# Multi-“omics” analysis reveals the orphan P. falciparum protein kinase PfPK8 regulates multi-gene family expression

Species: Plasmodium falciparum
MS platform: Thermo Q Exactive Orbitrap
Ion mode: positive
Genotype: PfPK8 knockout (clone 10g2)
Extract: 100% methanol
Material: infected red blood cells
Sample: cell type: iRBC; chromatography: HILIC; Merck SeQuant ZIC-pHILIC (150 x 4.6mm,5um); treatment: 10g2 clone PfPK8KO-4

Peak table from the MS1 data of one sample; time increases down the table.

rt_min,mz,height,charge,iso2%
28.91,340.327,2.5e5,-,-
28.91,166.050,2.3e5,-,-
28.91,526.375,1.8e5,-,-
28.91,721.554,1.7e5,-,-
28.91,586.541,1.6e5,-,-
28.91,865.578,1.6e5,-,-
28.91,236.074,1.5e5,-,-
28.91,245.201,1.4e5,-,-
28.91,155.107,1.3e5,-,-
28.91,384.312,1.3e5,-,-
28.91,360.181,1.3e5,-,-
28.91,271.191,1.3e5,-,-
28.93,640.588,4.0e5,-,-
28.93,740.521,3.7e5,-,-
28.93,1030.805,2.3e5,-,-
28.93,764.607,1.7e5,-,-
28.95,612.556,3.0e5,1,-
28.95,150.091,2.2e5,-,-
28.95,774.600,1.8e5,1,-
28.95,650.644,1.7e5,-,-
28.95,226.180,1.5e5,-,-
28.95,342.265,1.4e5,-,-
28.95,786.600,1.3e5,-,-
28.95,278.160,1.3e5,-,-
28.95,841.716,1.3e5,-,-
28.95,642.602,1.3e5,-,-
28.95,616.177,1.2e5,-,-
28.95,314.251,1.2e5,-,-
28.96,136.076,1.7e5,-,-
28.98,218.154,3.6e5,-,-
28.98,1033.823,1.4e5,-,-
28.98,1005.791,1.4e5,-,-
28.98,843.730,1.3e5,-,-
28.99,152.071,1.6e5,-,-
28.99,638.572,1.3e5,-,-
29.01,213.127,1.4e5,-,-
29.01,341.245,1.4e5,-,-
29.04,641.590,1.9e5,-,-
29.04,470.342,1.6e5,-,-
29.04,413.290,1.4e5,-,-
